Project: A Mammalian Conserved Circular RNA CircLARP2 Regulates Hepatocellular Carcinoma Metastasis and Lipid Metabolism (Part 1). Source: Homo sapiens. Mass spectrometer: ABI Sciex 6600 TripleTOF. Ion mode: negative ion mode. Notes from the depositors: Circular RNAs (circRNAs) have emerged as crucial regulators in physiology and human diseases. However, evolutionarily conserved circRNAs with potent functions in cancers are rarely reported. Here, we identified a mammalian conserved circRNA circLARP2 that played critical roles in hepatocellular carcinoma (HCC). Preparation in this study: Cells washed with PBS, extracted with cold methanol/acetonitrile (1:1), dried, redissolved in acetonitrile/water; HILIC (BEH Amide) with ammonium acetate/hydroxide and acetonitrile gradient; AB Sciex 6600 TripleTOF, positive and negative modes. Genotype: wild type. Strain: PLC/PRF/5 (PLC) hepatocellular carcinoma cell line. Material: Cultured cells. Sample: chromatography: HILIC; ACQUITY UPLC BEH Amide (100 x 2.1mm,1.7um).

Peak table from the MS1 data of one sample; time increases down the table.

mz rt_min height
142.050 4.35 1.5e3
372.130 4.37 4.0e3
335.118 4.37 3.8e3
359.150 4.37 1.9e3
502.171 4.37 1.5e3
311.155 4.37 1.4e3
436.238 4.37 1.3e3
284.167 4.38 6.0e3
550.190 4.38 3.5e3
204.019 4.38 2.5e3
186.050 4.38 2.3e3
648.173 4.38 2.3e3
833.192 4.39 5.7e3
737.216 4.39 4.5e3
186.055 4.39 2.2e3
738.210 4.39 2.1e3
600.146 4.39 2.0e3
529.074 4.39 1.9e3
649.033 4.39 1.6e3
935.151 4.39 1.1e3
902.015 4.39 8.5e2
860.098 4.40 6.2e3
862.100 4.40 3.8e3
958.078 4.40 3.8e3
763.113 4.40 3.6e3
931.168 4.40 3.4e3
1056.060 4.40 2.8e3
577.095 4.40 2.3e3
627.057 4.40 1.2e3
381.145 4.40 1.2e3
1030.148 4.40 1.1e3
142.975 4.40 1.1e3
836.198 4.40 1.0e3
961.072 4.40 1.0e3
962.058 4.40 9.6e2
453.073 4.40 9.6e2
791.016 4.41 6.6e3
61.018 4.41 5.0e3
588.836 4.41 3.4e3
336.970 4.41 2.6e3
721.940 4.41 2.1e3
1013.873 4.41 2.0e3
597.066 4.41 1.7e3
1084.956 4.41 1.5e3
241.037 4.41 1.4e3
499.085 4.41 1.4e3
339.015 4.41 1.4e3
603.996 4.41 1.3e3
551.063 4.41 1.2e3
887.004 4.42 6.5e3
817.926 4.42 5.5e3
764.117 4.42 5.3e3
262.048 4.42 5.2e3
648.880 4.42 4.9e3
659.909 4.42 3.7e3
757.886 4.42 3.2e3
953.842 4.42 2.7e3
238.995 4.42 2.7e3
479.982 4.42 2.5e3
986.977 4.42 2.1e3
506.026 4.42 2.1e3
156.504 4.42 2.0e3
688.813 4.42 1.8e3
382.009 4.42 1.6e3
732.975 4.42 1.6e3
882.765 4.42 1.5e3
955.832 4.42 1.5e3
1026.908 4.42 1.5e3
1082.953 4.42 1.4e3
1149.795 4.42 1.2e3
985.983 4.42 1.2e3
786.783 4.42 1.2e3
917.893 4.42 1.2e3
661.915 4.42 1.1e3
830.953 4.42 1.1e3
1038.781 4.42 1.1e3
928.939 4.42 8.6e2
913.907 4.43 4.1e3
354.038 4.43 4.1e3
746.846 4.43 3.6e3
310.931 4.43 3.0e3
187.001 4.43 2.3e3
227.355 4.43 1.9e3
861.093 4.43 1.6e3
675.938 4.43 1.4e3
932.179 4.43 1.2e3
884.751 4.43 1.1e3
701.968 4.43 9.4e2
481.976 4.43 8.9e2
1127.133 4.43 8.6e2
132.090 4.44 5.3e3
408.043 4.44 2.9e3
414.057 4.44 2.5e3
398.109 4.44 2.4e3
561.923 4.44 1.4e3
779.060 4.44 1.3e3
314.978 4.44 9.6e2
315.095 4.45 5.0e3
583.109 4.45 3.0e3
523.085 4.45 2.9e3
763.125 4.45 2.4e3
904.260 4.45 2.3e3
479.117 4.45 2.2e3
835.171 4.45 2.1e3
736.215 4.45 2.0e3
569.163 4.45 1.9e3
746.141 4.45 1.3e3
850.131 4.45 1.2e3
551.050 4.45 1.1e3
900.041 4.45 1.1e3
487.128 4.45 1.0e3
654.185 4.46 5.8e3
485.128 4.46 5.0e3
280.104 4.46 3.9e3
140.037 4.46 1.7e3
692.137 4.46 1.3e3
318.083 4.46 1.3e3
622.135 4.46 1.1e3
921.216 4.46 1.0e3
343.169 4.46 1.0e3
272.100 4.46 1.0e3
551.190 4.46 9.7e2
556.204 4.48 5.3e3
806.289 4.48 4.4e3
621.258 4.48 4.2e3
288.077 4.48 2.8e3
725.254 4.48 2.7e3
752.149 4.48 1.6e3
823.236 4.48 1.6e3
372.180 4.49 2.7e3
452.213 4.49 2.4e3
350.081 4.49 1.5e3
143.109 4.49 8.8e2
101.025 4.49 8.7e2
202.073 4.50 6.6e3
179.058 4.50 5.2e3
346.089 4.50 4.8e3
142.051 4.50 4.6e3
203.081 4.50 2.8e3
421.137 4.50 1.8e3
233.151 4.50 1.2e3
146.081 4.51 6.6e3
475.167 4.51 5.9e3
353.102 4.51 3.7e3
247.059 4.51 1.3e3
73.029 4.51 1.1e3
440.198 4.52 3.3e3
201.125 4.52 2.8e3
367.137 4.52 2.2e3
431.145 4.52 2.1e3
347.072 4.52 2.0e3
372.135 4.52 1.4e3
78.959 4.52 1.4e3
420.128 4.52 1.4e3
441.195 4.52 1.3e3
361.081 4.52 1.0e3
190.052 4.52 9.7e2
296.097 4.52 9.4e2
348.111 4.53 6.4e3
343.112 4.53 4.7e3
152.997 4.53 4.4e3
187.107 4.53 3.6e3
98.024 4.53 3.4e3
407.131 4.53 2.6e3
437.211 4.53 1.6e3
351.078 4.53 9.2e2
382.151 4.54 5.3e3
152.995 4.54 4.2e3
304.096 4.54 3.6e3
407.137 4.54 2.3e3
433.157 4.54 1.0e3
260.058 4.54 9.4e2
448.160 4.55 5.8e3
171.139 4.55 1.5e3
246.020 4.55 1.4e3
138.019 4.55 1.3e3
578.199 4.55 1.1e3
100.040 4.56 2.3e3
338.107 4.56 1.4e3
117.019 4.56 1.1e3
173.092 4.57 2.0e3
217.118 4.59 5.7e3
438.205 4.59 1.3e3
395.062 4.59 1.1e3
402.137 4.59 9.4e2
181.050 4.60 1.8e3
144.067 4.61 2.6e3
157.123 4.61 2.4e3
566.274 4.61 1.7e3
290.055 4.61 1.2e3
207.999 4.61 1.0e3
328.188 4.61 9.1e2
415.199 4.62 4.9e3
206.002 4.62 2.4e3
306.029 4.62 2.0e3
250.075 4.62 1.6e3
227.138 4.62 1.2e3
188.035 4.62 1.0e3
116.928 4.62 1.0e3
157.077 4.62 8.8e2
